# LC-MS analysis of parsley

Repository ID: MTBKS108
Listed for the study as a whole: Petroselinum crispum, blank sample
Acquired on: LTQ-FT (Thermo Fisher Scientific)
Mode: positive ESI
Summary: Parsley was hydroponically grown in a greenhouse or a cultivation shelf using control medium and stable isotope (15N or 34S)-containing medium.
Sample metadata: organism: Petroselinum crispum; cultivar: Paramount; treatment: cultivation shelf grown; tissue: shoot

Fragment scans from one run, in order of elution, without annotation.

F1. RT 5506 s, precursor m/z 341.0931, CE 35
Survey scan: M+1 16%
mz;RA
152.0152;14
165.1012;18
167.0734;19
174.9963;11
215.0112;22
228.1232;42
229.0416;85
233.0046;21
243.0458;11
247.0635;87
265.1778;14
297.2339;12
305.2290;15
323.2646;100

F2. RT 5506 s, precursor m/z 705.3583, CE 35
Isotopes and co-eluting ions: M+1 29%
mz;RA
455.3040;23
507.1696;37
517.5740;15
615.7469;16
645.3160;30
646.4656;31
647.5737;14
655.2748;19
656.4158;75
660.7390;15
677.3873;16
686.5456;75
687.5403;100
688.4735;33

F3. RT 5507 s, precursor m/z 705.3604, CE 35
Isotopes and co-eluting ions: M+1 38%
mz;RA
455.2303;15
491.4910;22
507.2658;69
603.6024;15
605.5877;14
644.7686;15
645.6105;35
646.4512;28
656.3968;44
659.9731;15
677.3314;24
686.5880;45
687.5984;100
688.4164;48

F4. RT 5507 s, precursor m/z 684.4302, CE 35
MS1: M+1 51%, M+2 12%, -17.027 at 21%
mz;RA
344.3004;19
354.2629;26
375.2941;35
407.1526;24
487.5596;31
505.2885;24
599.4213;23
600.7115;20
621.1924;29
625.4213;26
637.3260;21
639.5001;26
641.6999;26
666.3395;100

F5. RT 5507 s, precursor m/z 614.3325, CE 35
mz;RA
221.2086;12
337.2073;12
429.4897;16
440.3423;15
445.1447;16
479.0943;21
509.6135;13
551.5979;12
555.3886;13
567.5726;36
569.2672;21
577.6141;16
595.4639;91
596.5078;100

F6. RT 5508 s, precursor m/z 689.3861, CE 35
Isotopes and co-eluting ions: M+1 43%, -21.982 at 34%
mz;RA
439.3701;23
491.4150;100
671.3593;3

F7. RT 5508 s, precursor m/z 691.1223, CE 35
mz;RA
413.1937;14
439.3354;14
440.3298;14
441.4547;4
475.3450;3
476.4486;5
491.4461;46
492.3862;100
493.4172;13
519.4272;7
528.1390;4
647.2111;3
672.5027;26
673.4609;7

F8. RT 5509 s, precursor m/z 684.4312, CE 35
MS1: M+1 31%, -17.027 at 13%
mz;RA
341.0907;29
451.4828;18
452.3985;17
487.4897;59
505.2105;25
571.2125;17
572.6755;19
600.5892;17
626.3420;17
638.4412;42
649.1364;18
653.4124;21
665.4227;73
666.4860;100

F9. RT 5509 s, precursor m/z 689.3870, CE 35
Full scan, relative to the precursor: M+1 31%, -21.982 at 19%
mz;RA
439.3102;21
491.3346;100
527.4391;2
671.4410;3

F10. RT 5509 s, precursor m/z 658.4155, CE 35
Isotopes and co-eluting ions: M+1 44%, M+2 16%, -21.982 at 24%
mz;RA
349.2376;8
491.2857;9
517.5637;78
531.4360;14
552.4655;11
557.2914;11
582.4254;8
598.4510;11
599.5437;27
612.7548;9
626.6990;10
639.4582;30
640.3347;100
641.2502;16

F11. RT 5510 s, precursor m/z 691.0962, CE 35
mz;RA
413.3484;7
439.3877;9
440.3116;13
441.3004;3
476.3691;2
491.3512;41
492.3734;100
493.3312;15
519.4398;4
655.6557;2
672.4998;14

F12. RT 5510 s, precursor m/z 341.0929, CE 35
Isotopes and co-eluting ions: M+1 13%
mz;RA
152.0220;11
165.0268;15
167.1109;21
174.9540;11
214.9933;23
227.9904;35
229.0228;69
233.0578;17
243.1425;12
247.0250;66
265.2005;10
297.1307;8
305.2910;15
323.1788;100
